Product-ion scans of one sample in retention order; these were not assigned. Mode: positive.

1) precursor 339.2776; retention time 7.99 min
dominant:
321.215, 264.159, 270.979, 271.117, 324.301, 162.061, 337.177, 337.101

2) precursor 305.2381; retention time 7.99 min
dominant:
230.998, 289.154, 270.170, 182.064, 228.871, 303.125, 157.907, 303.100, 265.211
intermediate:
303.168, 260.986

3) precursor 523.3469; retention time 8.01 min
dominant:
521.343, 506.055, 452.309, 225.131, 479.388, 368.828, 135.004, 287.141, 463.980, 384.442
intermediate:
327.232, 507.426, 482.260, 499.286, 515.071, 226.948, 455.268, 395.984, 488.847, 494.468, 520.382, 439.993, 299.144, 315.004, 422.712, 241.134, 521.168, 376.180, 167.175, 207.102, 333.846, 520.282, 447.295, 326.224

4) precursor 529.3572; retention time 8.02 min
dominant:
526.817, 497.300, 112.078, 527.338, 306.911, 526.369, 442.392, 525.352, 389.041, 526.314, 315.187, 270.979, 301.175, 339.285, 434.927, 527.813, 505.616, 166.106, 227.128, 245.140, 527.379, 267.791
intermediate:
481.212, 200.835

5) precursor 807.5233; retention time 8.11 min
dominant:
793.486, 739.510, 292.221, 99.085, 708.443, 466.917, 614.153, 354.849, 729.059, 261.301, 533.911, 656.647, 803.440, 294.932, 398.264, 663.431, 804.963, 186.902, 326.918, 778.844, 169.185, 650.409, 673.021, 226.954, 780.812, 231.137, 598.438, 764.157, 309.983, 775.505, 805.489, 742.896, 803.570, 804.540, 315.247, 352.969

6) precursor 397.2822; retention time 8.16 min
dominant:
379.293, 395.321, 117.067, 135.002, 173.135, 246.894, 380.298, 395.200, 270.979, 271.156, 381.914, 324.275, 312.786, 311.931, 394.204, 389.437, 310.386
intermediate:
395.291

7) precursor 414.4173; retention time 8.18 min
dominant:
396.410, 412.309, 352.386, 349.047, 187.153, 244.081, 412.392, 240.158, 411.341, 207.996, 313.744, 394.421, 290.096, 412.353, 395.363, 277.743, 328.742, 367.396, 251.783, 373.198

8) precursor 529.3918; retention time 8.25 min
dominant:
509.382, 526.305, 384.688, 369.891, 495.322, 287.141, 437.237, 363.205, 256.951, 259.858, 472.351, 524.471, 304.180, 527.426, 91.037, 527.361, 309.038, 527.297, 361.095, 469.798, 414.273, 526.451
intermediate:
179.050, 389.174, 523.023

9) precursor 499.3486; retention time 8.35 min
dominant:
226.952, 479.963, 496.313, 480.307, 398.654, 227.962, 377.199, 495.841, 496.834, 480.888, 497.397, 355.261, 313.275, 463.273, 419.384, 312.261, 458.935, 363.963, 422.372, 366.020, 468.445, 352.177, 497.362, 176.968, 497.246, 497.278, 401.312, 459.315, 457.445, 481.674, 484.381, 362.912, 481.840
intermediate:
133.945

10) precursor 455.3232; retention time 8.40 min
dominant:
452.313, 453.525, 437.771, 313.314, 93.120, 331.316, 117.092, 385.180, 453.303, 226.951, 197.023, 248.256, 340.919, 453.350, 301.821, 448.550, 244.875, 413.188, 322.922, 439.279, 397.276, 453.215
intermediate:
148.092, 432.130, 269.157, 211.898

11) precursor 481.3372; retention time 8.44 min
dominant:
479.351, 151.078, 381.304, 217.106, 220.793, 451.882, 461.361, 331.033, 461.301, 169.053, 477.278, 452.360, 421.245, 454.207, 184.986, 290.282, 247.849, 479.245, 435.114, 413.269, 311.078, 437.259, 329.262
intermediate:
376.176, 418.374, 441.300, 204.848, 393.304, 429.256

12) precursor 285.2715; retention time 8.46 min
dominant:
112.086, 103.075, 144.073, 283.147, 201.182, 230.871, 233.908
intermediate:
229.208

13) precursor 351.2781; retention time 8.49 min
dominant:
349.183, 313.284, 293.860, 135.000, 349.266, 309.300, 237.108, 295.288, 308.244, 330.834, 300.926
intermediate:
160.148, 212.112, 248.115, 143.112, 218.204
minor:
311.850

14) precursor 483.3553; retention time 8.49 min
dominant:
481.268, 481.353, 107.013, 390.825, 200.139, 401.237, 166.085
intermediate:
333.380, 314.813, 367.343, 445.667, 203.114, 480.500, 215.082, 481.207, 421.302, 442.254, 423.818, 481.849, 423.310, 443.288, 379.793, 379.828

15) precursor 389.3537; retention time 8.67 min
dominant:
149.024, 141.165, 389.358, 255.273, 197.226, 117.096, 127.149, 114.142, 155.181, 315.318, 252.874, 307.857, 113.135
intermediate:
313.254, 314.323, 121.034, 295.291, 155.010, 256.291, 321.865, 193.140, 111.073, 198.226, 313.307, 387.163, 387.101, 160.948, 113.007, 332.259, 313.170

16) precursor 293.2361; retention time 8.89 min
dominant:
160.135
intermediate:
161.135, 158.969, 273.219, 291.263, 217.232, 274.223, 160.040, 159.899, 135.083, 103.062, 250.059, 273.178, 226.954, 142.121, 211.131, 161.972
minor:
160.002

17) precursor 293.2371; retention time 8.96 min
dominant:
160.135
intermediate:
158.963, 226.956, 96.083, 133.094, 259.865, 88.891, 146.014, 274.222, 161.134, 179.061, 160.056, 273.214, 201.103, 242.985, 161.054, 161.183, 114.093, 199.126, 160.834, 291.144
minor:
244.062

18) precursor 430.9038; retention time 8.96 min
dominant:
226.952, 294.941
intermediate:
429.311, 252.194, 245.882, 147.980, 296.997, 227.953, 224.979, 227.001, 298.154, 301.164, 429.177, 429.243, 429.379, 318.869, 428.250, 365.952, 158.963, 429.214, 429.338, 428.303, 227.229, 364.887, 362.935, 184.886, 311.281, 291.161, 365.012

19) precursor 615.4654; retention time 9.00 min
dominant:
582.446, 613.340, 612.969, 270.974, 582.945, 226.953, 612.935, 287.941, 273.162, 565.307
intermediate:
393.335, 612.176, 133.019, 262.964, 252.871, 301.797, 550.664, 582.893, 610.597, 543.236, 611.950, 481.259, 362.928, 451.374, 491.950, 568.454, 434.885, 237.274, 266.210, 336.775, 453.380, 474.468, 582.374

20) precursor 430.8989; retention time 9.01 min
dominant:
226.952, 429.304
intermediate:
294.944, 415.246, 428.266, 298.030, 227.953, 158.967, 429.317, 362.943, 428.930, 215.166, 318.879, 365.332, 361.114, 365.183, 362.916, 429.383, 429.231, 303.348

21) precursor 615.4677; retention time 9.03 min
dominant:
582.449, 611.927, 612.911, 613.460, 612.432, 613.344, 315.007, 256.100, 288.762, 583.470, 611.975, 462.948, 583.951, 309.192, 331.146, 365.146, 551.940, 577.888
intermediate:
582.912, 578.180, 612.469, 314.312, 545.056, 226.951, 582.930, 584.360, 135.005, 156.986, 261.157, 326.311, 477.930, 441.326, 547.354, 613.433, 501.891, 561.458

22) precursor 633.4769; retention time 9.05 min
dominant:
430.910, 362.923, 187.097, 226.955, 255.265, 303.173, 512.905, 631.440, 165.077, 135.007, 391.888, 313.309, 437.180, 117.095, 243.125, 314.305, 359.037, 125.965, 245.140, 384.291, 476.157, 630.427, 567.883, 158.966, 321.194, 398.805, 127.152, 361.224, 256.270, 563.379
intermediate:
485.118, 255.075, 569.333, 585.443, 254.875, 122.100

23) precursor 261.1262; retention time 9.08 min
dominant:
261.130
intermediate:
187.057, 255.234, 259.078, 220.007, 120.994, 135.007, 201.860, 249.880, 259.116, 221.118
minor:
109.904

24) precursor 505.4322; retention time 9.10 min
dominant:
117.090, 303.019, 433.749, 319.182, 310.906, 320.862, 313.304, 123.122, 127.152, 354.276, 503.252, 369.211, 141.166, 175.141, 172.063, 364.260, 255.272, 279.810, 372.088, 386.318, 503.314, 371.819, 193.145, 449.782, 241.109, 390.865, 314.319, 179.090
intermediate:
302.801, 299.954

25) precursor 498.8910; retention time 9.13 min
dominant:
430.917, 362.929, 226.953, 158.962, 495.352
intermediate:
463.273, 453.355, 120.996, 242.932, 228.958, 265.967, 495.855, 497.238, 294.936, 427.201, 451.979, 458.932, 434.977, 476.217, 325.323, 460.805, 319.143, 496.883, 495.558, 366.009, 431.907, 497.327, 90.980, 438.241, 363.922, 255.320, 385.169, 490.326, 491.173, 496.347, 431.229

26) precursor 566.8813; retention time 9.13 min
dominant:
430.913, 226.952, 362.924, 431.928
intermediate:
256.275, 479.323, 542.615, 158.964, 529.827, 564.258, 429.932, 496.324, 419.254, 272.156, 364.883, 129.988, 564.365, 311.935, 499.971, 294.932, 135.004, 270.979, 423.994, 498.899, 313.310, 526.913, 551.417, 564.400

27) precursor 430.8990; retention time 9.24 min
dominant:
226.952
intermediate:
158.963, 429.240, 429.304, 276.150, 365.116, 397.253, 428.453, 428.741, 92.105, 159.967, 428.301, 154.127, 294.940, 294.059, 362.926, 415.250, 202.211, 178.994, 159.824, 227.950, 352.364, 220.058, 160.963, 272.761, 411.015
minor:
227.011

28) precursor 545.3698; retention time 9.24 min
dominant:
543.384, 135.005, 406.949, 270.974, 125.096
intermediate:
207.942, 186.897, 534.400, 303.106, 116.053, 414.067, 338.974, 226.948, 322.762, 503.257, 430.919, 542.277, 171.909, 542.676, 542.871, 293.175, 496.924, 230.923, 542.379, 252.865, 409.008, 410.959, 525.453, 543.302, 271.983, 273.080, 214.957, 242.180, 327.221, 446.841

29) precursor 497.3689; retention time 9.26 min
dominant:
226.952, 494.343, 362.933, 495.288, 494.855
intermediate:
268.955, 452.970, 361.217, 327.207, 383.889, 495.253, 223.020, 227.958, 226.921, 352.069, 294.940, 363.088, 459.794, 197.943, 240.819, 336.086, 455.307, 475.402, 230.056, 149.880, 435.115, 275.935, 374.295, 486.764, 224.935, 230.944, 234.082, 285.777, 410.164

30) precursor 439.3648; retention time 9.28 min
dominant:
437.232
intermediate:
437.280, 265.964, 371.148, 395.403, 373.110, 238.982, 248.912, 271.290, 363.152, 367.725, 270.976, 407.311, 202.990, 291.229, 348.222, 330.115, 289.158, 304.379, 306.897, 124.973, 437.363, 337.247, 407.151, 436.344

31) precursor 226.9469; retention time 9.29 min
dominant:
158.964, 221.027, 161.975, 223.073, 185.115, 170.082, 160.971, 158.025, 90.976, 143.964, 160.078, 182.083
intermediate:
186.987, 80.108, 212.133, 226.948, 197.110

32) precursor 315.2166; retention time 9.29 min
dominant:
313.215, 225.176, 308.759, 231.908
intermediate:
98.870, 187.134, 244.100, 274.697, 148.019, 253.185, 135.005, 178.994

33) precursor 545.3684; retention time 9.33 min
dominant:
545.376
intermediate:
474.937, 406.940, 270.976, 543.393, 272.984, 261.150, 525.835, 229.944, 407.998, 542.917, 362.932, 136.005, 343.138, 377.142, 223.091, 180.959, 213.076, 475.948, 327.228, 135.006, 500.866, 504.292, 120.981, 243.951, 314.993, 430.902, 531.188, 293.724, 309.007, 481.277, 542.425, 353.310, 542.272, 498.513

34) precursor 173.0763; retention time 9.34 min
dominant:
158.934, 168.195, 87.875, 151.012, 107.970, 88.104
intermediate:
127.862

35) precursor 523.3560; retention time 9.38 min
dominant:
521.388, 521.328
intermediate:
184.900, 479.297, 451.188, 276.150, 521.451, 267.058, 419.169, 439.242, 488.323, 252.881, 388.861, 520.333, 456.828, 518.337, 267.117, 476.039, 486.373, 131.114, 254.243, 339.124, 364.059

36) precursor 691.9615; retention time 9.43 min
dominant:
226.952, 689.473, 688.544, 624.844, 689.529, 311.295, 644.879, 689.973, 158.967, 441.288, 663.422, 591.947, 690.407, 132.991, 626.909, 455.324, 322.919, 381.184, 680.953, 135.006, 200.956, 431.977, 333.926, 625.484, 247.007, 688.628, 428.741, 432.917, 688.479, 395.331, 558.012, 557.002

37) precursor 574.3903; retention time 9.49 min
dominant:
313.311, 571.396, 507.785, 135.009, 357.110, 430.912, 303.189, 572.402, 165.016, 430.292, 298.237, 174.213, 468.278, 528.861, 371.175, 345.025, 438.780, 441.293, 369.900, 537.925, 226.960, 402.870, 403.237, 265.134, 270.969, 571.323, 256.909, 333.959, 439.910, 571.224, 572.843, 389.049, 436.847

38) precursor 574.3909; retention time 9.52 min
dominant:
504.946, 539.320, 518.958, 509.243, 348.256, 507.228, 437.869, 226.954, 486.957, 542.922, 572.562, 483.188, 436.847, 505.017, 571.391, 405.126, 255.279, 273.172, 391.125, 510.218

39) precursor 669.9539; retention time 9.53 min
dominant:
669.963, 667.448, 668.413, 430.915, 667.399, 491.932, 388.843, 667.092, 315.011, 135.000, 614.297, 537.219, 633.409, 158.970, 418.257, 644.516
intermediate:
328.995, 362.927, 226.953, 92.050, 447.207, 540.976, 166.076, 193.102, 462.876, 667.874, 283.268, 343.032, 447.291, 667.951, 283.229, 498.904, 632.437, 635.915, 270.979

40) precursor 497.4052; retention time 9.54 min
dominant:
226.952
intermediate:
362.922, 158.965, 343.120, 226.990, 361.387, 207.173, 90.976, 438.537, 459.269, 280.133, 227.959, 340.331, 228.852, 458.927, 302.178, 396.266, 424.416, 292.957, 495.296, 166.083, 228.955, 367.076, 495.243, 362.945, 370.887, 363.918, 495.385

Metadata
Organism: Homo sapiens
MS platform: maXis
Clinical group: healthy
Method: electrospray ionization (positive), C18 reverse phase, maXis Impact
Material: skin swab
Extract: ethanol-water (1:1)
Title: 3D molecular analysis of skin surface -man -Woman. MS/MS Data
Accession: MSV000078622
